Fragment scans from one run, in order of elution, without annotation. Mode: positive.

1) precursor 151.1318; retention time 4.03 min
dominant, above 20% of base peak: 135.1035, 151.1298
intermediate, 5-20%: 115.9600, 122.0949, 132.0029, 134.0955, 136.1092
minor, below 5%: 92.0272, 110.9700, 120.0801, 121.0860, 133.1293, 148.1100, 149.0197

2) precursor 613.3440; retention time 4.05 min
dominant, above 20% of base peak: 613.3421
intermediate, 5-20%: 220.9482, 366.9601, 383.8833, 393.9660, 452.8849, 458.5182, 460.9420, 506.4812, 539.2516, 540.0052, 541.4399, 558.4227, 601.8782

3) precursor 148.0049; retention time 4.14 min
dominant, above 20% of base peak: 120.0819, 134.0958, 135.1039
intermediate, 5-20%: 91.0503, 98.9751, 106.0036, 110.9742, 124.0108, 135.0282
minor, below 5%: 135.1600

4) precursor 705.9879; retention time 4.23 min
dominant, above 20% of base peak: 644.0101, 645.0179
intermediate, 5-20%: 293.1581, 312.0865, 319.9617, 366.9218, 405.0960, 414.4261, 559.3871, 645.1305, 645.9749, 667.2192, 668.3610, 689.9777

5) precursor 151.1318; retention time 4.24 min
dominant, above 20% of base peak: 134.0962, 135.1035, 136.1069
intermediate, 5-20%: 107.0862, 110.9758, 120.0811, 121.0816, 122.0955, 132.0033
minor, below 5%: 121.9020, 136.8916, 136.9987, 137.1105, 149.1193

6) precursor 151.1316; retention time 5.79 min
dominant, above 20% of base peak: 134.0956, 135.1043, 136.1081
intermediate, 5-20%: 120.0793, 121.0862, 122.0979, 151.1311
minor, below 5%: 91.0562, 108.0763, 119.0736, 123.1071, 126.9636, 132.0063, 142.9962

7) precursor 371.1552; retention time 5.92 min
dominant, above 20% of base peak: 146.1258, 165.0760, 244.9272, 247.9013, 247.9357, 260.9922, 268.9581, 309.9494, 311.9463, 319.0799, 328.9836, 349.0138, 369.0067, 369.3527

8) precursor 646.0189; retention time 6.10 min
dominant, above 20% of base peak: 644.0091
intermediate, 5-20%: 646.0131
minor, below 5%: 262.9538, 269.9511, 299.2517, 330.9843, 337.4056, 373.8047, 455.8845, 470.8826, 599.0453, 609.9127, 643.7621, 644.1156

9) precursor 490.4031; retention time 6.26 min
dominant, above 20% of base peak: 490.3972
intermediate, 5-20%: 194.1157, 240.9134, 329.8737, 329.9821, 356.3408, 396.0033, 396.0389, 417.4707, 430.4810, 447.3835, 453.1634, 454.4961, 467.5115

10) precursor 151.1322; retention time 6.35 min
dominant, above 20% of base peak: 134.0961, 135.1034, 151.1305
intermediate, 5-20%: 118.9843, 120.0833, 122.0954, 132.0080, 133.9621, 135.0793, 136.1084
minor, below 5%: 110.0371, 110.9785, 114.0436, 121.0818

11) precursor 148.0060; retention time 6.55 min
dominant, above 20% of base peak: 134.0971, 135.1046
intermediate, 5-20%: 106.0011, 107.0699, 110.9753, 120.0854, 122.0231, 122.0909, 124.0191, 132.0038, 134.9891, 135.0377
minor, below 5%: 105.0266, 108.0772

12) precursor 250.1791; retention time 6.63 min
dominant, above 20% of base peak: 250.1771
intermediate, 5-20%: 119.0428, 128.9898, 135.9457, 140.9025, 145.9672, 160.8160, 166.9430, 176.9739, 181.0799, 192.9363, 204.0072, 209.9625, 248.2366

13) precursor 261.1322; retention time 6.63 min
dominant, above 20% of base peak: 261.1303
intermediate, 5-20%: 107.9676, 170.0144, 174.9885, 178.1673, 197.9666, 203.9162, 205.0346, 224.1877, 229.0741, 233.1889, 237.0247, 244.1833, 259.1563

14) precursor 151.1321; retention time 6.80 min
dominant, above 20% of base peak: 134.0957, 135.1042, 151.1308
intermediate, 5-20%: 120.0816, 136.1055
minor, below 5%: 107.0709, 112.0084, 121.0842

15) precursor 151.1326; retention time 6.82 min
dominant, above 20% of base peak: 134.0969, 135.1042
intermediate, 5-20%: 120.0796, 136.1062, 151.1299
minor, below 5%: 121.0883, 130.0589, 132.0044, 133.0836, 135.1463, 136.0710, 137.1200, 144.1240, 146.0009

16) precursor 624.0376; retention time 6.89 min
dominant, above 20% of base peak: 622.0291
intermediate, 5-20%: 393.9700, 455.9862, 477.9882, 540.0042, 558.0172
minor, below 5%: 289.9412, 331.9511, 351.9585, 371.9693, 413.9778, 415.9726, 475.9935, 624.0308

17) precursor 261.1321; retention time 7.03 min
dominant, above 20% of base peak: 261.1310
intermediate, 5-20%: 84.9575, 145.0957, 146.9982, 187.1095, 194.9624, 196.9040, 203.8907, 220.9261, 238.9436, 241.1575, 245.1484, 247.9548, 259.2172

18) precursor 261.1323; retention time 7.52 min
dominant, above 20% of base peak: 261.1304
intermediate, 5-20%: 130.9980, 158.0219, 164.8769, 175.1465, 178.8879, 179.9569, 184.9840, 209.9424, 219.1055, 220.9278, 222.1897, 237.9940, 238.9406

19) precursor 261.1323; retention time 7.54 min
dominant, above 20% of base peak: 261.1288
intermediate, 5-20%: 106.0817, 136.0758, 140.0134, 174.9597, 186.9435, 191.0227, 193.0166, 203.0448, 220.0945, 221.9496, 232.9248, 235.9781, 237.0555

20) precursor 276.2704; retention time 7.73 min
dominant, above 20% of base peak: 276.2691
intermediate, 5-20%: 91.0543, 107.9635, 112.9898, 140.9191, 143.0391, 185.2115, 188.9516, 192.9889, 215.0921, 241.0155, 244.9833, 255.9752, 274.2829

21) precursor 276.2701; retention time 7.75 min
dominant, above 20% of base peak: 276.2686
intermediate, 5-20%: 91.0560, 140.9120, 163.0330, 167.0794, 184.2065, 184.9408, 194.9402, 204.9977, 212.1079, 212.9492, 240.9444, 252.0643, 274.2816

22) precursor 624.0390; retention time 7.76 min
dominant, above 20% of base peak: 622.0286
intermediate, 5-20%: 540.0041
minor, below 5%: 287.9410, 289.9412, 331.9533, 349.9679, 393.9718, 413.9784, 415.9723, 455.9883, 475.9919, 477.9904, 558.0146

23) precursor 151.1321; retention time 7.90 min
dominant, above 20% of base peak: 134.0961, 135.1040, 151.1301
intermediate, 5-20%: 120.0824, 122.1009, 136.1065, 137.1178
minor, below 5%: 103.0556, 110.0079, 118.0681, 119.0690, 123.1072, 132.0038, 149.1196

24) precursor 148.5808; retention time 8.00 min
dominant, above 20% of base peak: 134.0968, 135.1041
intermediate, 5-20%: 120.0808, 136.1052
minor, below 5%: 92.0464, 94.0834, 103.0556, 118.0635, 119.0747, 122.0935, 123.0100, 124.0155, 132.0020, 146.9958

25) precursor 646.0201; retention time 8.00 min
dominant, above 20% of base peak: 644.0111
intermediate, 5-20%: 194.0022, 298.9594, 311.3878, 437.1927, 438.1992, 503.3249, 563.1035
minor, below 5%: 181.0800, 288.9113, 425.1302, 429.0621, 524.9435, 594.3643

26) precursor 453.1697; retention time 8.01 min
dominant, above 20% of base peak: 453.1656
intermediate, 5-20%: 155.0811, 175.9640, 248.9364, 298.0426, 300.9550, 341.9687, 352.9919, 388.9383, 393.0466, 394.9863, 422.4751, 441.1461, 443.1674

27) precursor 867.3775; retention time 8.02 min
dominant, above 20% of base peak: 453.1669, 454.1624
intermediate, 5-20%: 115.0332, 156.9479, 173.0798, 188.7847, 244.2611, 438.1938, 453.2243, 455.1671, 552.9766, 642.8033, 802.2083, 802.7776

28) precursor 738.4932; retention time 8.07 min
dominant, above 20% of base peak: 437.1921, 438.1953, 644.0051
intermediate, 5-20%: 267.2018, 362.9684, 365.9319, 383.8761, 439.2019, 440.2186, 451.7934, 629.8262, 637.8027, 643.0607, 676.9509

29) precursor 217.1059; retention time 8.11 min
dominant, above 20% of base peak: 217.1040
intermediate, 5-20%: 135.0030, 135.9272, 149.1293, 167.8856, 175.0018, 179.0770, 187.1204, 192.9944, 194.0104, 205.0490, 211.0599

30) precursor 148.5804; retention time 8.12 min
dominant, above 20% of base peak: 134.0976, 135.1040
intermediate, 5-20%: 120.0807, 124.0160, 136.1051
minor, below 5%: 93.0746, 106.0018, 107.0720, 108.0803, 117.0622, 119.0711, 122.0943, 136.0618, 137.0735

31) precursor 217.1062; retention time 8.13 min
dominant, above 20% of base peak: 217.1043
intermediate, 5-20%: 121.1015, 146.9934, 160.0523, 172.9568, 174.1918, 174.9912, 176.0274, 177.0110, 185.9597, 187.1259, 196.0950, 196.9683, 215.2497

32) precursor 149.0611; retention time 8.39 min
dominant, above 20% of base peak: 134.0961, 135.1044
intermediate, 5-20%: 136.1062, 149.0583
minor, below 5%: 105.0346, 107.0758, 120.0816

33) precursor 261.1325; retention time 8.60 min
dominant, above 20% of base peak: 261.1309
intermediate, 5-20%: 109.0664, 110.9681, 130.9992, 136.9289, 151.9814, 158.9389, 175.0281, 182.9433, 196.0950, 196.8845, 211.1611, 217.0110, 259.2814

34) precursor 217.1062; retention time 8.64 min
dominant, above 20% of base peak: 217.1047
intermediate, 5-20%: 115.9580, 116.9782, 133.9275, 148.1102, 174.1051, 174.9886, 183.0187, 183.1129, 191.9755, 204.9691, 208.9171, 212.9114
minor, below 5%: 172.9490

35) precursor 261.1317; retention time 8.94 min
dominant, above 20% of base peak: 261.1310
intermediate, 5-20%: 105.0675, 132.9551, 134.9475, 152.8931, 153.0777, 164.0450, 174.9886, 175.9324, 194.9097, 196.9516, 203.1453, 223.0510, 228.9659

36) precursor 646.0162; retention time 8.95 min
dominant, above 20% of base peak: 644.0098
intermediate, 5-20%: 234.8911, 244.9398, 307.1320, 328.8915, 338.2838, 450.2551, 464.9121, 508.8656, 519.7401, 575.6163, 597.3130, 616.2453, 646.0135

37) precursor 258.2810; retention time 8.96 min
dominant, above 20% of base peak: 103.0738, 191.9563, 192.9834, 217.0434, 219.1036, 258.2799
intermediate, 5-20%: 128.9854, 139.9875, 182.1180, 216.9584, 217.0903, 228.9809, 234.1078, 256.2715

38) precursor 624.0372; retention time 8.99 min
dominant, above 20% of base peak: 622.0296
intermediate, 5-20%: 475.9907, 540.0059
minor, below 5%: 289.9467, 351.9600, 393.9709, 413.9783, 415.9682, 455.9841, 477.9876, 558.0165, 624.0327

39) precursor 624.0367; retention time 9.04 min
dominant, above 20% of base peak: 622.0295
intermediate, 5-20%: 393.9712, 455.9898, 540.0037, 558.0095
minor, below 5%: 269.9364, 289.9386, 291.9367, 373.9646, 413.9806, 415.9756, 475.9894, 477.9902, 624.0350

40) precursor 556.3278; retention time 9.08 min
dominant, above 20% of base peak: 313.2720, 520.3018, 521.3096
intermediate, 5-20%: 110.0596, 111.0625, 128.0681, 146.0815, 239.2330, 314.2734, 449.1935, 485.5580, 522.3068, 539.3140, 556.3247

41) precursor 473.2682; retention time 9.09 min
dominant, above 20% of base peak: 195.0032, 267.7195, 313.2754, 353.2625, 405.1587, 415.2196, 433.2298, 442.7487, 444.0604
intermediate, 5-20%: 164.0068, 351.1460, 355.7815, 388.1549, 440.5154

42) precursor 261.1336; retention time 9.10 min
dominant, above 20% of base peak: 194.9902, 261.1315
intermediate, 5-20%: 97.9937, 115.0341, 160.9247, 160.9600, 174.9939, 198.9733, 204.0414, 221.1083, 221.1497, 236.9329, 242.9162, 259.2910

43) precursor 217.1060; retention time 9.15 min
dominant, above 20% of base peak: 217.1038
intermediate, 5-20%: 98.9951, 106.0612, 118.9648, 133.9276, 134.9359, 174.9912, 179.0025, 189.1295, 192.9944, 194.9874, 201.0222, 203.9931
minor, below 5%: 176.9687

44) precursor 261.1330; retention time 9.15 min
dominant, above 20% of base peak: 261.1307
intermediate, 5-20%: 145.0982, 156.0293, 196.9572, 203.0278, 203.1384, 259.2827
minor, below 5%: 160.0599, 180.9649, 184.9435, 192.9419, 237.0371, 258.2762, 259.0699

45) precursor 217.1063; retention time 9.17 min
dominant, above 20% of base peak: 217.1042
intermediate, 5-20%: 104.0073, 119.0256, 128.0558, 155.0836, 157.0452, 176.9660, 177.0022, 186.9599

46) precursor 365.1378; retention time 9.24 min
dominant, above 20% of base peak: 365.1339
intermediate, 5-20%: 166.9791, 167.9887, 171.0072, 252.9909, 295.9526, 301.0517, 326.2152, 332.9970, 340.9795, 341.2257, 342.0829, 347.0034, 363.1353

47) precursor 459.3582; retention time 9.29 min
dominant, above 20% of base peak: 419.2518, 459.3555
intermediate, 5-20%: 184.0757, 188.0336, 240.9753, 247.9453, 260.8476, 308.6825, 335.1468, 342.9153, 416.0450, 456.3567, 457.1861, 457.3478

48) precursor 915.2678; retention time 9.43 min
dominant, above 20% of base peak: 294.2399, 644.0121
intermediate, 5-20%: 295.2431, 296.2453
minor, below 5%: 276.0909, 440.0270, 478.8326, 624.7824, 636.7632, 645.0110, 821.9735, 828.8863, 845.4817, 850.0479

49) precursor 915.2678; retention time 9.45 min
dominant, above 20% of base peak: 294.2386, 295.2440
intermediate, 5-20%: 295.6891, 312.0450, 322.0055, 508.7914, 540.9039, 579.3420, 642.8643, 642.9198, 642.9854, 644.0036, 645.0205, 862.7089

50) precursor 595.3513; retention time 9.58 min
dominant, above 20% of base peak: 165.0943, 179.0372, 226.1170, 265.1726, 309.6870, 314.1685, 360.1834, 360.8787, 365.1338, 375.0683, 407.2146, 477.8879, 556.6381, 595.3516

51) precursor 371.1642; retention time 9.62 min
dominant, above 20% of base peak: 371.1606
intermediate, 5-20%: 214.1810, 216.1940, 227.9222, 245.9345, 265.2278, 281.0968, 301.3110, 312.3369, 333.9604, 338.0022, 340.2121, 358.0075, 369.2978

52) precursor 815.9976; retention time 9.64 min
dominant, above 20% of base peak: 172.1152, 177.1118, 184.0728, 185.0785, 199.1306, 221.1351, 247.2033, 299.1833, 488.3249, 684.6939, 757.9237, 767.9503, 778.9052, 813.6869

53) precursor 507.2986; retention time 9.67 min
dominant, above 20% of base peak: 184.0747, 507.2939
intermediate, 5-20%: 104.1043, 124.0873, 133.0860, 243.1521, 265.1304, 353.2110, 423.0195, 445.0422, 463.3686, 470.7232, 480.4711, 505.2798

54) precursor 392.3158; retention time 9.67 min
dominant, above 20% of base peak: 392.3100
intermediate, 5-20%: 158.9263, 184.0730, 193.9966, 200.9517, 256.2110, 296.9326, 307.1006, 309.0673, 338.0898, 348.9971, 349.0492, 365.1938, 368.9190

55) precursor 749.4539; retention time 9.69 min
dominant, above 20% of base peak: 406.2874, 749.4464
intermediate, 5-20%: 189.0940, 243.1505, 367.1361, 375.2224, 404.2771, 616.0083, 705.4156, 705.9384, 712.8706, 715.7898, 746.9595, 746.9908

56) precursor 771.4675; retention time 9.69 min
dominant, above 20% of base peak: 771.4612
intermediate, 5-20%: 124.0829, 164.9281, 176.0777, 183.1427, 309.1934, 411.8664, 705.9152, 727.9705, 728.4807, 734.3762, 734.8922, 768.8383, 768.8935

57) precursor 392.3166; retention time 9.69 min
dominant, above 20% of base peak: 136.9292, 202.9541, 226.9377, 227.0786, 316.1576, 338.0021, 338.6537, 344.8197, 348.6516, 349.1757, 350.0055, 350.7953, 371.0590, 392.3124

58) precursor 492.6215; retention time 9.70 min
dominant, above 20% of base peak: 146.0948, 177.1131, 196.1174, 272.8235, 309.1584, 365.1380, 367.1361, 377.8330, 405.6819, 419.1779, 442.1913, 458.8601, 482.3139, 490.9553

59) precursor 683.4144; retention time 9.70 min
dominant, above 20% of base peak: 365.1345, 366.1379, 683.4067
intermediate, 5-20%: 165.0867, 243.1491, 247.2063, 309.1968, 388.2245, 513.1552, 620.8218, 646.3362, 647.3175, 660.0226, 681.4481

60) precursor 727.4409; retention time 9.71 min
dominant, above 20% of base peak: 727.4351
intermediate, 5-20%: 131.0733, 135.0794, 146.0925, 190.1162, 298.1618, 388.2756, 394.3304, 450.7834, 472.3008, 563.6328, 724.9634, 725.4492, 725.8995

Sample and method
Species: Fusobacterium nucleatum
Acquired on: maXis
Preparation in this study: Biofilm ethyl acetate extraction, then acetonitrile/methanol; UHPLC Kinetex C18 with maXis qTOF, positive ESI, m/z 100-2000, data-dependent MS/MS.
Material: biofilm extract
Study: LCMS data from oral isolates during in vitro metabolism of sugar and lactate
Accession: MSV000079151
